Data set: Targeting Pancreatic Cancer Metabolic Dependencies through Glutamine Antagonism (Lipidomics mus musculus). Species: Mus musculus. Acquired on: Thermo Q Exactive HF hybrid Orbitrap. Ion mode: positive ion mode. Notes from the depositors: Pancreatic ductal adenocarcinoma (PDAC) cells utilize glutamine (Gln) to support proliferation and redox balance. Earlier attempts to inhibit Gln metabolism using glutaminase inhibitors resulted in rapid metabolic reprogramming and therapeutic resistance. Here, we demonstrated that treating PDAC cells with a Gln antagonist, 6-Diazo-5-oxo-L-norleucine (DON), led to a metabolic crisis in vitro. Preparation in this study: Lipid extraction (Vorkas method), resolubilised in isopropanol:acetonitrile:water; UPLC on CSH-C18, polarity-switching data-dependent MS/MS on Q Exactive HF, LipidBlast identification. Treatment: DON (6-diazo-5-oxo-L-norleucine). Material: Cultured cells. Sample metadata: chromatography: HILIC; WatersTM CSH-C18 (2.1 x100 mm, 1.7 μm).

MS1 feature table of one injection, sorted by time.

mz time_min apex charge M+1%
597.937 7.03 9.5e4 - -
533.885 7.03 6.8e4 - -
537.915 7.03 3.3e4 - -
593.906 7.03 2.6e4 - -
593.942 7.03 2.6e4 - -
553.894 7.03 2.3e4 - -
554.906 7.03 2.1e4 - -
537.952 7.03 1.8e4 - -
574.911 7.03 1.7e4 - -
558.524 7.03 1.6e4 1 46
505.415 7.03 1.5e4 - -
874.545 7.06 3.1e4 1 43
879.500 7.06 2.0e4 1 43
597.488 7.08 1.6e4 1 54
566.454 7.12 1.5e4 1 33
486.503 7.14 7.2e4 1 32
838.559 7.16 1.8e5 1 57
843.515 7.16 9.3e4 1 50
865.497 7.16 5.6e4 1 56
821.533 7.16 3.9e4 1 52
950.474 7.16 1.8e4 1 54
495.463 7.19 1.2e5 1 32
385.274 7.19 3.9e4 1 28
524.515 7.19 3.1e4 1 52
459.392 7.19 1.7e4 - -
538.531 7.19 1.7e4 1 34
402.336 7.21 5.3e4 1 29
801.553 7.23 3.9e4 1 59
584.540 7.23 3.6e4 1 44
822.482 7.23 2.7e4 1 54
900.560 7.25 3.5e4 1 57
842.579 7.25 2.4e4 1 46
905.515 7.25 2.0e4 1 57
806.508 7.25 1.9e4 1 62
708.562 7.27 1.6e4 1 34
479.421 7.36 6.4e4 1 32
537.474 7.36 2.8e4 1 35
680.523 7.40 2.8e4 1 51
381.334 7.40 2.4e4 - -
636.460 7.45 1.5e4 1 45
463.426 7.47 7.6e4 1 29
521.479 7.47 2.1e4 1 43
764.544 7.49 7.5e4 1 46
769.499 7.49 5.9e4 1 45
747.517 7.49 3.6e4 1 44
791.481 7.49 3.5e4 1 49
593.942 7.54 2.1e4 1 27
593.906 7.54 1.5e4 - -
598.940 7.56 1.9e4 - -
706.538 7.58 1.7e4 1 47
676.492 7.60 1.9e5 1 40
698.474 7.60 2.0e4 1 51
440.410 7.62 5.7e4 1 32
664.492 7.62 3.0e4 1 37
584.540 7.62 2.0e4 1 46
1153.721 7.62 1.8e4 1 78
612.164 7.62 1.6e4 1 48
776.232 7.64 1.1e5 1 66
817.259 7.64 5.4e4 1 62
382.368 7.64 1.7e4 - -
437.410 7.67 1.6e5 1 29
495.463 7.67 5.2e4 1 30
752.522 7.69 5.7e4 1 40
662.476 7.69 1.7e4 1 25
453.477 7.71 9.8e4 1 25
467.493 7.71 3.3e4 1 32
439.462 7.71 2.0e4 - -
353.266 7.71 1.4e4 - -
840.575 7.75 2.7e4 1 42
636.496 7.75 1.6e4 1 26
900.560 7.84 2.5e4 1 48
850.544 7.86 3.0e4 1 44
724.489 7.86 2.7e4 1 37
573.488 7.86 1.8e4 1 37
855.499 7.86 1.8e4 1 45
891.355 7.91 6.7e4 1 48
886.400 7.91 6.1e4 1 56
690.507 7.91 4.6e4 1 43
970.493 7.91 1.5e4 1 74
927.426 7.93 9.3e4 1 61
869.373 7.93 8.9e4 1 60
907.329 7.93 2.2e4 1 61
956.477 7.93 1.9e4 1 53
535.350 7.95 1.3e5 1 29
499.278 7.95 1.0e5 1 26
778.538 7.95 7.3e4 1 53
790.559 8.04 4.1e4 1 39
795.515 8.04 2.5e4 1 45
808.512 8.04 2.1e4 - -
926.576 8.06 2.7e4 1 49
817.497 8.06 1.9e4 1 50
876.560 8.08 3.7e4 1 64
881.515 8.08 2.4e4 1 46
599.504 8.08 2.2e4 1 44
706.538 8.15 2.0e4 1 44
662.512 8.17 1.5e4 - -
834.528 8.21 4.2e4 - -
826.544 8.21 4.1e4 1 52
831.500 8.21 3.5e4 1 50
608.465 8.21 2.2e4 1 44
809.518 8.21 2.2e4 1 38
853.481 8.21 2.0e4 1 45
425.339 8.21 1.5e4 1 29
540.462 8.23 1.0e5 1 33
598.515 8.23 6.8e4 1 41
549.488 8.23 4.4e4 1 42
562.444 8.23 2.6e4 1 29
869.554 8.25 2.0e4 1 56
891.536 8.25 1.5e4 1 61
728.523 8.32 1.3e5 1 42
750.505 8.32 1.5e4 1 48
876.560 8.38 1.8e5 1 47
881.515 8.38 1.1e5 1 48
599.503 8.38 9.2e4 1 42
903.497 8.38 6.0e4 1 48
859.534 8.38 5.0e4 1 57
988.474 8.38 1.7e4 1 43
852.560 8.45 1.6e5 1 43
857.515 8.45 1.1e5 1 49
575.503 8.45 1.0e5 1 40
879.497 8.45 5.6e4 1 53
734.497 8.45 3.5e4 1 33
964.475 8.45 1.9e4 1 49
835.533 8.47 5.3e4 1 53
804.611 8.54 2.7e4 1 47
427.378 8.56 1.8e5 1 28
485.431 8.56 7.0e4 1 34
449.360 8.56 4.8e4 1 20
444.405 8.56 4.0e4 1 37
697.525 8.58 1.3e5 1 38
778.539 8.58 6.9e4 1 49
395.349 8.60 1.1e5 1 25
469.365 8.60 8.2e4 1 33
784.513 8.60 2.0e4 1 40
907.531 8.62 1.8e5 1 54
728.522 8.62 1.4e5 1 44
754.538 8.62 1.3e5 1 45
929.513 8.62 9.7e4 1 52
885.549 8.62 8.7e4 1 52
1014.490 8.62 3.0e4 1 54
1027.480 8.62 1.6e4 1 47
776.520 8.62 1.5e4 - -
625.519 8.65 1.2e5 1 50
750.504 8.65 1.5e4 1 42
760.512 8.69 5.7e4 1 43
706.538 8.69 2.4e4 1 46
782.497 8.71 2.8e4 1 46
690.507 8.73 4.1e4 1 36
928.591 8.73 2.7e4 1 51
743.483 8.73 1.6e4 1 48
785.466 8.76 5.5e4 1 54
820.437 8.76 2.4e4 1 35
810.528 8.76 2.4e4 1 59
738.528 8.76 2.3e4 1 40
758.447 8.76 2.1e4 1 51
366.373 8.78 2.0e4 - -
505.400 8.80 3.9e4 1 32
553.894 8.82 1.5e4 - -
448.350 8.84 4.1e4 - -
469.329 8.84 3.6e4 1 35
804.554 8.86 9.7e4 1 52
836.540 8.86 1.5e4 1 46
791.481 8.91 1.7e4 - -
764.543 8.93 4.3e4 1 43
662.512 8.93 4.3e4 1 39
769.499 8.93 2.4e4 1 53
878.575 8.95 5.7e4 - -
808.520 8.95 5.1e4 1 41
781.499 8.95 1.9e4 - -
843.490 8.95 1.8e4 1 44
462.146 8.95 1.8e4 - -
821.508 8.95 1.7e4 1 43
864.560 8.95 1.6e4 1 44
883.531 8.97 3.1e4 - -
531.408 8.99 1.3e5 1 32
554.393 8.99 2.0e4 - -
589.461 9.02 8.3e4 1 35
553.390 9.02 5.6e4 2 44
716.522 9.02 5.0e4 1 47
738.543 9.02 3.0e4 1 47
782.590 9.02 1.5e4 1 55
861.549 9.02 1.5e4 1 85
597.936 9.06 1.3e5 1 24
555.889 9.06 1.3e5 1 18
811.481 9.06 9.9e4 1 42
533.884 9.06 8.8e4 1 24
578.905 9.06 7.9e4 1 19
808.506 9.06 3.7e4 1 41
846.453 9.06 3.7e4 1 46
593.905 9.06 3.3e4 - -
593.942 9.06 3.1e4 - -
601.519 9.06 2.9e4 1 48
879.579 9.06 2.9e4 1 56
554.905 9.06 2.2e4 - -
619.918 9.06 2.1e4 - -
824.471 9.06 2.1e4 1 43
884.534 9.06 2.1e4 - -
576.910 9.06 2.0e4 - -
905.513 9.06 1.9e4 1 49
595.942 9.06 1.9e4 - -
574.911 9.06 1.7e4 - -
784.463 9.08 3.7e4 1 37
742.478 9.08 2.0e4 - -
805.557 9.08 2.0e4 - -
404.352 9.08 1.8e4 - -
869.440 9.08 1.6e4 1 44
896.460 9.08 1.6e4 1 34
688.528 9.15 3.4e4 1 38
728.524 9.17 2.7e4 - -
742.538 9.17 1.6e4 1 62
890.575 9.19 1.8e4 1 50
902.575 9.21 1.0e5 1 51
907.531 9.21 6.0e4 1 52
625.519 9.21 4.0e4 1 46
929.512 9.21 3.3e4 1 55
885.549 9.21 2.8e4 1 59
776.520 9.23 3.9e4 1 44
764.560 9.23 2.3e4 1 43
794.533 9.28 2.3e4 1 56
701.559 9.30 1.6e5 1 39
723.541 9.30 4.5e4 1 36
738.564 9.32 4.3e4 1 41
586.555 9.32 2.7e4 1 50
861.549 9.34 2.1e4 1 52
878.575 9.36 6.4e4 1 54
601.519 9.36 4.1e4 1 35
883.530 9.36 4.0e4 1 54
766.559 9.36 2.9e4 1 43
905.512 9.36 2.2e4 1 44
771.515 9.36 2.1e4 1 40
749.532 9.36 1.5e4 1 59
837.497 9.38 7.8e4 1 43
769.498 9.38 1.6e4 - -
768.493 9.38 1.5e4 - -
810.478 9.41 2.7e4 - -
872.469 9.41 2.6e4 - -
834.523 9.41 2.5e4 1 45
728.524 9.41 1.9e4 - -
514.534 9.43 2.9e4 1 39
612.571 9.45 1.0e5 1 46
762.506 9.47 3.9e4 1 52
383.330 9.47 3.1e4 1 25
728.508 9.47 1.5e4 - -
677.559 9.52 9.5e4 1 39
755.556 9.52 3.6e4 - -
699.541 9.52 2.9e4 1 38
530.454 9.52 1.7e4 - -
760.512 9.54 1.6e4 - -
533.884 9.56 8.9e4 1 21
802.536 9.56 5.2e4 1 46
593.906 9.56 3.1e4 - -
593.942 9.56 3.0e4 - -
574.911 9.56 2.2e4 - -
531.889 9.56 1.6e4 - -
589.461 9.58 1.1e5 1 35
692.522 9.58 7.9e4 1 40
890.575 9.58 3.6e4 1 57
742.538 9.58 1.9e4 1 52
618.512 9.58 1.4e4 1 41
531.408 9.60 1.9e5 1 30
553.389 9.60 8.7e4 1 33
904.591 9.60 6.3e4 1 60
895.531 9.60 2.1e4 1 62
931.528 9.60 1.9e4 1 65
613.519 9.60 1.7e4 1 46
887.564 9.60 1.6e4 1 53
909.546 9.62 3.6e4 1 56
627.535 9.62 2.9e4 1 40
871.530 9.62 1.6e4 - -
465.441 9.65 2.0e5 1 32
523.494 9.65 7.0e4 1 35
845.554 9.65 4.3e4 1 50
867.536 9.65 2.6e4 1 70
585.524 9.65 2.5e4 1 40
716.523 9.65 1.9e4 - -
862.580 9.65 1.8e4 1 41
552.546 9.65 1.7e4 - -
866.575 9.65 1.6e4 1 57
889.517 9.65 1.5e4 - -
806.569 9.67 6.3e4 1 51
626.215 9.67 1.7e4 - -
792.574 9.69 1.3e5 1 46
797.530 9.69 9.6e4 1 50
819.512 9.69 6.6e4 1 41
775.548 9.69 5.5e4 1 47
904.489 9.69 1.7e4 1 45
757.537 9.69 1.5e4 - -
764.579 9.71 2.1e4 1 50
786.528 9.71 1.6e4 - -
708.553 9.73 6.3e4 1 51
664.491 9.73 4.0e4 1 42
549.487 9.73 1.7e4 - -
714.543 9.75 1.8e4 1 50
752.520 9.80 1.9e5 - -
837.497 9.80 4.6e4 1 37
754.525 9.80 1.6e4 - -
834.523 9.80 1.5e4 - -
538.881 9.82 3.9e4 - -
554.905 9.82 1.8e4 - -
871.569 9.84 1.4e5 1 56
893.551 9.84 1.0e5 1 51
888.596 9.84 7.5e4 1 54
611.540 9.84 6.9e4 1 52
915.533 9.84 5.4e4 1 55
1000.511 9.84 1.8e4 1 59
703.575 9.86 6.5e4 1 41
742.538 9.86 2.0e4 - -
564.429 9.86 1.5e4 - -
688.528 9.88 3.1e4 1 45
725.557 9.88 1.7e4 1 39
711.541 9.91 7.4e4 1 43
850.251 9.93 7.6e4 1 71
718.538 9.93 5.1e4 1 48
891.277 9.93 3.5e4 1 86
662.512 9.93 2.8e4 1 36
601.519 9.93 2.1e4 1 36
883.530 9.95 2.0e4 1 48
814.595 9.95 1.7e4 1 48
734.569 9.97 2.9e4 1 44
778.536 9.99 4.8e4 1 47
723.588 9.99 1.5e4 - -
578.905 10.01 2.0e5 - -
533.884 10.01 1.8e5 1 19
554.905 10.01 1.1e5 - -
537.915 10.01 1.1e5 - -
593.905 10.01 8.3e4 - -
593.942 10.01 6.8e4 - -
553.894 10.01 6.7e4 - -
619.918 10.01 5.6e4 - -
595.941 10.01 5.5e4 - -
764.559 10.01 5.4e4 1 56
574.911 10.01 5.0e4 - -
690.508 10.01 3.9e4 1 42
576.910 10.01 3.8e4 - -
551.895 10.01 3.2e4 - -
710.473 10.04 2.0e4 1 36
688.491 10.06 7.2e4 1 49
811.482 10.06 1.7e4 - -
726.504 10.08 5.0e4 1 46
714.504 10.08 3.8e4 1 40
535.883 10.10 1.1e5 - -
533.884 10.10 1.0e5 - -
554.905 10.10 4.3e4 - -
593.942 10.10 4.0e4 - -
598.939 10.10 3.9e4 - -
619.918 10.10 2.9e4 - -
574.911 10.10 2.7e4 - -
714.543 10.10 2.4e4 1 45
780.554 10.14 1.9e5 1 51
802.536 10.14 2.5e4 1 43
738.507 10.19 1.3e5 1 43
760.489 10.19 3.4e4 1 39
786.528 10.19 1.9e4 1 52
832.585 10.19 1.8e4 1 59
782.470 10.19 1.7e4 1 58
883.531 10.21 7.9e4 1 50
911.565 10.21 2.2e4 1 52
768.554 10.21 1.8e4 1 54
928.591 10.23 9.6e4 1 50
933.546 10.23 5.1e4 1 59
861.549 10.23 4.3e4 1 50
703.575 10.23 3.5e4 1 56
651.535 10.23 3.3e4 1 49
955.528 10.23 2.7e4 1 58
878.575 10.25 1.3e5 1 46
601.519 10.25 7.2e4 1 45
905.512 10.27 4.9e4 1 50
790.574 10.30 4.2e4 1 46
676.528 10.30 2.3e4 1 40
554.905 10.30 1.8e4 - -
593.906 10.30 1.7e4 - -
990.490 10.30 1.5e4 1 49
686.510 10.32 4.4e4 1 45
468.441 10.32 2.4e4 1 36
734.569 10.34 4.6e4 1 48
752.559 10.36 1.5e4 1 42
740.520 10.40 7.1e4 1 45
394.404 10.40 3.5e4 1 27
806.569 10.43 1.8e5 1 48
828.551 10.43 2.0e4 1 52
688.528 10.43 2.0e4 1 56
904.591 10.45 1.4e5 1 54
909.546 10.45 8.1e4 1 60
627.535 10.45 6.4e4 1 45
931.528 10.45 5.1e4 1 53
758.560 10.45 3.7e4 - -
887.564 10.45 3.7e4 1 53
688.491 10.47 2.2e4 1 44
836.543 10.49 1.9e5 1 59
858.526 10.49 5.3e4 - -
880.507 10.49 3.5e4 - -
702.544 10.49 1.9e4 1 48
778.536 10.51 3.9e4 - -
768.554 10.60 4.3e4 1 35
760.585 10.60 2.3e4 1 48
881.512 10.67 8.1e4 1 52
838.552 10.67 4.3e4 1 25
854.575 10.69 2.0e5 1 50
577.519 10.69 1.7e5 1 41
859.530 10.69 1.5e5 1 44
